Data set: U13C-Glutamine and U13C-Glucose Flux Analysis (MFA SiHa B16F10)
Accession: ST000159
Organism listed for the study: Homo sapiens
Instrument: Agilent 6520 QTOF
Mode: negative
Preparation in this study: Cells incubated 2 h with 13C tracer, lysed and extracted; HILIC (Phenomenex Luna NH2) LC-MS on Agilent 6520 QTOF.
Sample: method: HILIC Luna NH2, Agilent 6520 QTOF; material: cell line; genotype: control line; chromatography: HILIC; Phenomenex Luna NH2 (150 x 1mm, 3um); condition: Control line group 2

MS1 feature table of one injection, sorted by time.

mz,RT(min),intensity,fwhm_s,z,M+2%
525.052,16.36,1.5e3,16,-,-
293.892,16.36,1.5e3,13,-,-
285.039,16.36,1.3e3,18,-,-
312.997,16.36,1.2e3,6,-,-
545.046,16.36,1.1e3,4,-,-
218.980,16.36,1.1e3,10,-,-
264.014,16.36,1.1e3,5,-,-
315.967,16.36,1.0e3,7,-,-
254.963,16.38,2.8e3,23,-,-
305.044,16.40,1.4e3,12,-,-
523.045,16.43,2.3e3,14,-,-
254.958,16.43,2.2e3,229,-,-
374.858,16.43,2.0e3,19,-,-
291.021,16.43,1.7e3,15,-,-
431.063,16.43,1.6e3,7,-,-
545.035,16.43,1.4e3,7,-,-
314.889,16.45,3.2e3,18,-,-
426.883,16.45,2.0e3,15,1,-
338.894,16.45,1.4e3,27,-,-
332.882,16.45,1.3e3,8,-,-
253.914,16.46,3.5e3,11,-,-
156.946,16.46,2.9e3,10,-,-
260.875,16.46,2.8e3,17,-,-
296.056,16.46,2.0e3,16,-,-
214.924,16.46,2.0e3,17,-,-
408.869,16.46,2.0e3,11,-,-
238.896,16.46,1.8e3,14,-,-
404.041,16.46,1.5e3,16,-,-
440.870,16.46,1.2e3,29,-,-
238.893,16.48,2.0e3,16,-,-
234.919,16.48,1.9e3,7,-,-
384.990,16.48,1.0e3,18,-,-
134.917,16.50,3.3e3,20,-,-
176.930,16.50,3.1e3,9,-,-
335.890,16.50,1.6e3,12,-,-
308.881,16.50,1.1e3,20,-,-
257.925,16.50,1.0e3,46,-,-
270.930,16.51,1.9e3,13,-,-
363.009,16.51,1.4e3,10,-,-
240.883,16.51,1.0e3,7,-,-
265.147,16.53,4.1e3,64,-,-
236.911,16.53,3.7e3,25,-,-
350.843,16.53,1.6e3,16,-,-
311.898,16.53,1.0e3,15,-,-
366.927,16.55,4.1e3,10,-,-
287.953,16.55,2.5e3,13,-,-
335.896,16.55,1.9e3,24,-,-
259.021,16.55,1.9e3,16,-,-
390.832,16.55,1.4e3,10,-,-
198.956,16.56,2.8e3,25,-,-
290.870,16.56,2.4e3,23,-,-
338.067,16.58,1.6e3,14,-,-
354.051,16.58,1.0e3,11,-,-
122.026,16.60,2.0e3,14,-,-
386.034,16.60,1.4e3,10,-,-
145.013,16.60,1.4e3,9,-,-
338.061,16.60,1.4e3,15,-,-
195.908,16.60,1.3e3,6,-,-
436.969,16.60,1.3e3,21,1,-
474.840,16.60,1.2e3,34,-,-
135.021,16.60,1.0e3,11,-,-
157.923,16.60,1.0e3,10,-,-
88.989,16.61,1.6e3,10,-,-
152.931,16.61,1.2e3,55,-,-
311.091,16.61,1.2e3,22,-,-
166.020,16.61,1.1e3,16,-,-
275.104,16.63,1.6e3,56,-,-
146.031,16.63,1.2e3,31,-,-
309.086,16.65,2.3e3,44,-,-
364.888,16.66,1.2e3,38,-,-
210.920,16.68,3.4e3,5,-,-
293.891,16.68,2.2e3,42,-,-
214.917,16.68,2.1e3,4,-,-
323.029,16.68,1.2e3,12,-,-
233.047,16.70,2.1e3,38,-,-
307.077,16.70,2.0e3,8,-,-
294.891,16.70,1.9e3,28,-,-
208.068,16.70,1.2e3,14,-,-
165.019,16.71,4.1e3,18,-,-
234.921,16.71,3.0e3,21,-,-
328.052,16.71,1.6e3,23,-,-
147.021,16.71,1.4e3,15,-,-
208.071,16.71,1.3e3,69,-,-
157.123,16.71,1.3e3,61,-,-
253.018,16.73,2.2e3,16,-,-
351.073,16.73,1.6e3,10,-,-
177.037,16.73,1.4e3,10,-,-
1001.918,16.75,4.0e3,4,-,-
346.056,16.75,1.8e3,19,-,-
237.091,16.75,1.6e3,7,-,-
137.936,16.75,1.5e3,47,-,-
196.914,16.76,1.8e3,10,-,-
432.265,16.76,1.2e3,5,-,-
138.941,16.78,3.9e3,47,-,-
188.939,16.78,3.4e3,34,-,-
176.926,16.78,2.8e3,20,-,-
271.099,16.78,1.4e3,21,-,-
155.060,16.78,1.1e3,16,-,-
247.047,16.80,1.7e3,41,-,-
118.946,16.81,1.4e3,9,-,-
447.274,16.81,1.3e3,44,-,-
270.931,16.81,1.2e3,9,-,-
240.870,16.83,2.3e3,12,-,-
112.938,16.83,1.6e3,16,-,-
285.097,16.83,1.6e3,19,-,-
328.056,16.83,1.4e3,9,-,-
162.893,16.83,1.3e3,10,-,-
233.924,16.85,3.9e3,46,-,-
237.871,16.85,1.5e3,15,-,-
285.047,16.85,1.4e3,24,-,-
587.305,16.85,1.2e3,21,1,-
235.181,16.85,1.1e3,41,-,-
999.924,16.86,3.2e3,4,-,-
899.375,16.86,2.4e3,27,-,-
233.049,16.86,2.2e3,5,-,-
214.914,16.86,2.0e3,8,-,-
691.975,16.86,1.9e3,5,-,-
238.879,16.86,1.6e3,14,-,-
405.157,16.86,1.4e3,34,-,-
475.302,16.86,1.2e3,15,-,-
325.023,16.88,1.5e3,25,-,-
601.321,16.88,1.2e3,22,-,-
196.992,16.90,1.6e3,39,-,-
114.927,16.90,1.6e3,28,-,-
220.888,16.90,1.5e3,34,-,-
253.022,16.91,2.1e3,30,-,-
211.078,16.91,1.3e3,17,-,-
900.372,16.91,1.0e3,9,-,-
900.378,16.93,1.2e3,25,-,-
489.287,16.93,1.1e3,7,-,-
204.913,16.95,3.6e3,142,-,-
634.127,16.95,1.3e3,20,-,-
473.286,16.95,1.2e3,52,-,-
177.041,16.96,1.3e3,11,-,-
261.128,16.96,1.2e3,23,-,-
210.918,16.98,4.0e3,34,-,-
310.901,16.98,3.7e3,53,-,-
449.184,16.98,2.4e3,30,-,-
637.139,16.98,1.6e3,20,-,-
461.289,16.98,1.2e3,95,-,-
146.028,16.98,1.2e3,7,-,-
638.140,16.98,1.2e3,21,-,-
270.883,17.00,2.6e3,37,-,-
633.126,17.00,2.2e3,20,-,-
999.919,17.01,4.2e3,4,1,-
616.159,17.01,3.4e3,22,-,-
691.973,17.01,2.6e3,4,-,-
233.046,17.01,2.0e3,74,-,-
1030.008,17.01,1.9e3,5,-,-
306.573,17.01,1.2e3,19,-,-
655.110,17.03,1.1e3,21,-,-
194.047,17.03,1.1e3,7,-,-
635.131,17.05,2.3e3,19,-,-
636.136,17.05,1.5e3,22,-,-
612.147,17.06,3.3e3,23,-,-
617.162,17.06,2.6e3,22,1,-
385.657,17.06,1.0e3,9,-,-
305.067,17.08,1.7e3,13,-,-
370.867,17.11,1.8e3,50,-,-
311.092,17.11,1.4e3,16,-,-
307.079,17.13,3.5e3,43,-,-
385.155,17.13,2.4e3,20,-,-
573.114,17.13,1.7e3,20,-,-
212.911,17.13,1.4e3,24,-,-
449.686,17.13,1.3e3,32,-,-
288.912,17.15,1.8e3,17,-,-
270.928,17.15,1.4e3,11,-,-
276.885,17.15,1.3e3,9,-,-
316.876,17.15,1.2e3,5,-,-
376.848,17.16,1.3e3,25,-,-
332.861,17.16,1.0e3,10,-,-
78.960,17.18,3.2e3,21,-,-
208.934,17.18,3.1e3,24,-,-
118.952,17.18,2.5e3,17,-,-
338.892,17.18,2.1e3,9,-,-
175.948,17.18,1.9e3,23,-,-
272.090,17.18,1.4e3,23,-,-
354.851,17.18,1.4e3,30,-,-
474.836,17.18,1.3e3,26,-,-
394.838,17.18,1.2e3,10,-,-
374.853,17.18,1.2e3,21,-,-
270.932,17.18,1.2e3,7,-,-
311.903,17.18,1.0e3,66,-,-
96.970,17.20,1.5e3,19,-,-
658.229,17.20,1.4e3,15,1,-
134.927,17.20,1.0e3,22,-,-
436.967,17.21,1.5e3,16,-,-
356.856,17.21,1.1e3,18,-,-
256.895,17.23,3.7e3,26,-,-
330.898,17.23,2.5e3,7,-,-
271.591,17.23,1.8e3,12,-,-
291.031,17.23,1.8e3,20,-,-
390.858,17.23,1.5e3,12,-,-
152.932,17.23,1.3e3,80,-,-
436.973,17.23,1.3e3,8,-,-
412.824,17.23,1.2e3,15,-,-
398.851,17.23,1.0e3,15,-,-
294.884,17.25,3.8e3,21,-,-
214.935,17.25,3.6e3,12,-,-
216.926,17.25,3.5e3,13,-,-
334.871,17.25,1.9e3,19,-,-
354.856,17.25,1.9e3,20,-,-
398.856,17.25,1.2e3,13,-,-
178.974,17.25,1.1e3,12,-,-
310.899,17.26,3.0e3,13,-,-
254.910,17.26,1.8e3,8,-,-
372.857,17.26,1.6e3,12,-,-
212.908,17.26,1.6e3,17,-,-
220.894,17.26,1.3e3,9,-,-
392.833,17.26,1.3e3,13,-,-
218.911,17.26,1.2e3,24,-,-
230.913,17.26,1.0e3,26,-,-
338.888,17.28,2.3e3,6,-,-
370.860,17.28,1.4e3,6,-,-
296.880,17.28,1.4e3,10,-,-
158.943,17.28,1.3e3,33,-,-
261.071,17.30,1.0e3,8,-,-
198.954,17.31,1.1e3,8,-,-
198.913,17.33,1.5e3,7,-,-
247.056,17.33,1.2e3,28,-,-
177.040,17.35,1.2e3,8,-,-
394.842,17.35,1.1e3,12,-,-
259.921,17.35,1.0e3,53,-,-
160.893,17.36,1.0e3,8,-,-
275.881,17.38,1.3e3,8,-,-
479.139,17.38,1.2e3,23,-,-
334.867,17.40,1.5e3,9,-,-
312.876,17.40,1.3e3,20,-,-
275.884,17.40,1.2e3,8,-,-
276.883,17.40,1.1e3,7,-,-
178.895,17.43,3.1e3,28,-,-
254.898,17.45,1.9e3,11,-,-
271.098,17.45,1.6e3,76,-,-
193.054,17.45,1.2e3,77,-,-
134.895,17.46,2.2e3,20,-,-
118.929,17.46,1.7e3,7,-,-
332.851,17.46,1.5e3,12,-,-
325.010,17.48,1.2e3,11,-,-
160.892,17.50,1.3e3,21,-,-
137.935,17.50,1.0e3,9,-,-
138.934,17.51,3.6e3,10,-,-
310.990,17.51,3.6e3,28,1,-
154.884,17.51,1.6e3,16,-,-
285.079,17.53,2.2e3,24,-,-
236.951,17.53,1.8e3,12,1,-
114.928,17.56,3.6e3,201,-,-
140.937,17.56,1.0e3,8,-,-
276.879,17.56,1.0e3,16,-,-
303.084,17.58,3.9e3,20,-,-
193.908,17.60,1.1e3,41,-,-
198.958,17.68,1.1e3,20,-,-
261.128,17.70,1.1e3,29,-,-
304.080,17.71,1.2e3,8,-,-
214.913,17.73,1.7e3,6,-,-
211.077,17.73,1.1e3,28,-,-
348.859,17.73,1.1e3,51,-,-
275.880,17.75,1.2e3,7,-,-
174.059,17.76,2.3e3,231,-,-
428.836,17.76,1.8e3,51,-,-
332.855,17.76,1.6e3,25,-,-
432.263,17.76,1.3e3,104,-,-
192.068,17.83,1.4e3,12,-,-
140.939,17.85,1.3e3,35,-,-
249.017,17.85,1.2e3,9,-,-
275.884,17.85,1.1e3,13,-,-
263.006,17.88,2.4e3,14,-,-
254.900,17.88,1.9e3,6,-,-
189.039,17.88,1.3e3,19,-,-
475.299,17.88,1.2e3,57,-,-
685.201,17.90,4.2e3,18,1,22
983.000,17.90,3.4e3,4,-,-
999.920,17.90,3.1e3,29,-,-
254.960,17.90,2.1e3,10,-,-
691.977,17.90,1.6e3,5,-,-
293.891,17.93,2.0e3,40,-,-
310.899,17.95,3.7e3,30,-,-
285.046,17.95,1.1e3,11,-,-
254.894,17.96,1.9e3,9,-,-
146.030,17.96,1.0e3,20,-,-
370.864,17.98,1.6e3,28,-,-
307.080,17.98,1.3e3,9,-,-
474.835,17.98,1.2e3,16,-,-
208.934,17.98,1.2e3,33,-,-
235.180,17.98,1.0e3,61,-,-
294.889,18.00,2.0e3,31,-,-
310.986,18.00,1.0e3,9,-,-
247.053,18.00,1.0e3,18,-,-
234.923,18.03,3.1e3,10,-,-
422.088,18.03,1.1e3,20,-,-
452.095,18.05,2.4e3,21,1,24
212.912,18.05,2.0e3,51,-,-
188.933,18.05,1.5e3,12,-,-
253.020,18.05,1.5e3,40,-,-
196.992,18.05,1.3e3,18,-,-
236.864,18.05,1.2e3,28,-,-
285.099,18.08,1.5e3,25,-,-
473.288,18.08,1.2e3,50,1,-
312.891,18.10,1.1e3,16,-,-
214.912,18.11,2.1e3,18,-,-
230.860,18.11,1.1e3,36,-,-
297.003,18.13,1.9e3,6,-,-
208.067,18.13,1.2e3,27,-,-
198.908,18.15,1.0e3,15,-,-
150.938,18.16,2.1e3,139,-,-
205.036,18.16,1.7e3,23,-,-
585.047,18.16,1.6e3,19,-,-
298.005,18.16,1.4e3,21,-,-
299.009,18.16,1.3e3,14,-,-
113.016,18.18,3.5e3,23,-,-
131.027,18.18,1.1e3,30,-,-
112.012,18.20,2.4e3,17,-,-
248.869,18.20,1.8e3,45,-,-
147.029,18.20,1.6e3,22,-,-
294.993,18.21,3.3e3,19,-,-
295.993,18.21,1.9e3,21,-,-
253.023,18.21,1.3e3,11,-,-
114.019,18.23,3.0e3,22,-,-
590.063,18.23,2.2e3,21,1,-
116.026,18.23,1.4e3,20,-,-
372.971,18.23,1.1e3,14,-,-
115.022,18.25,2.7e3,21,-,-
254.894,18.25,1.7e3,5,-,-
177.028,18.25,1.4e3,15,-,-
233.048,18.26,1.4e3,13,-,-
249.016,18.26,1.4e3,11,-,-
211.076,18.26,1.3e3,48,-,-
880.022,18.28,3.2e3,4,-,-
691.975,18.28,2.7e3,5,-,-
214.915,18.28,2.2e3,6,-,-
1030.013,18.28,2.2e3,5,-,-
255.233,18.28,1.7e3,29,-,-
997.015,18.28,1.1e3,10,-,-
129.019,18.30,2.4e3,19,-,-
271.101,18.30,1.3e3,8,-,-
285.046,18.33,1.4e3,56,-,-
308.836,18.35,1.3e3,37,-,-
208.071,18.35,1.2e3,16,-,-
214.910,18.38,2.2e3,7,-,-
968.004,18.40,1.2e3,8,-,-
461.288,18.41,1.2e3,74,-,-
459.307,18.41,1.2e3,73,-,-
271.098,18.45,1.3e3,19,-,-
294.891,18.46,1.8e3,8,-,-
338.895,18.48,1.6e3,48,-,-
390.252,18.48,1.5e3,37,-,-
432.265,18.48,1.3e3,85,-,-
285.098,18.48,1.2e3,13,-,-
265.148,18.50,1.4e3,55,-,-
294.887,18.51,1.9e3,25,-,-
236.866,18.51,1.3e3,32,-,-
192.067,18.53,1.4e3,8,-,-
254.898,18.55,2.0e3,19,-,-
270.929,18.55,1.8e3,9,-,-
233.044,18.55,1.8e3,17,-,-
257.924,18.55,1.4e3,107,-,-
234.921,18.56,3.8e3,76,-,-
880.023,18.56,3.4e3,4,-,-
220.888,18.56,2.5e3,179,-,-
691.974,18.56,2.0e3,3,-,-
1030.011,18.56,1.8e3,4,-,-
308.839,18.56,1.2e3,8,-,-
288.909,18.58,1.3e3,26,-,-
435.278,18.58,1.0e3,17,-,-
365.082,18.60,1.0e3,18,-,-
214.912,18.61,2.8e3,9,1,-
332.860,18.61,1.0e3,24,-,-
447.275,18.63,1.6e3,249,-,-
489.287,18.63,1.0e3,36,-,-
150.942,18.65,1.9e3,25,-,-
230.860,18.65,1.3e3,36,-,-
235.184,18.66,1.0e3,18,-,-
691.974,18.68,3.4e3,8,-,-
1030.013,18.68,3.2e3,4,-,-
1031.979,18.68,1.4e3,5,-,-
1033.987,18.68,1.3e3,5,-,-
255.233,18.70,3.1e3,5,-,-
196.992,18.70,1.7e3,72,-,-
307.081,18.71,1.3e3,25,-,-
276.875,18.73,1.0e3,17,-,-
233.043,18.75,1.9e3,8,-,-
188.903,18.76,2.1e3,151,-,-
271.098,18.76,1.3e3,11,-,-
275.105,18.76,1.3e3,43,-,-
478.088,18.76,1.1e3,15,-,-
146.030,18.76,1.0e3,50,-,-
294.889,18.78,2.3e3,14,-,-
94.981,18.78,2.2e3,205,-,-
248.869,18.78,2.1e3,51,-,-
177.038,18.78,1.4e3,12,-,-
462.115,18.80,1.3e3,18,-,-
489.287,18.80,1.1e3,36,-,-
219.563,18.81,1.8e3,22,-,-
318.148,18.81,1.1e3,57,-,-
188.934,18.83,1.4e3,18,-,-
249.022,18.83,1.4e3,28,-,-
351.862,18.83,1.1e3,14,-,-
176.923,18.85,3.3e3,36,-,-
192.070,18.85,1.3e3,20,-,-
312.893,18.85,1.3e3,30,-,-
247.048,18.85,1.2e3,22,-,-
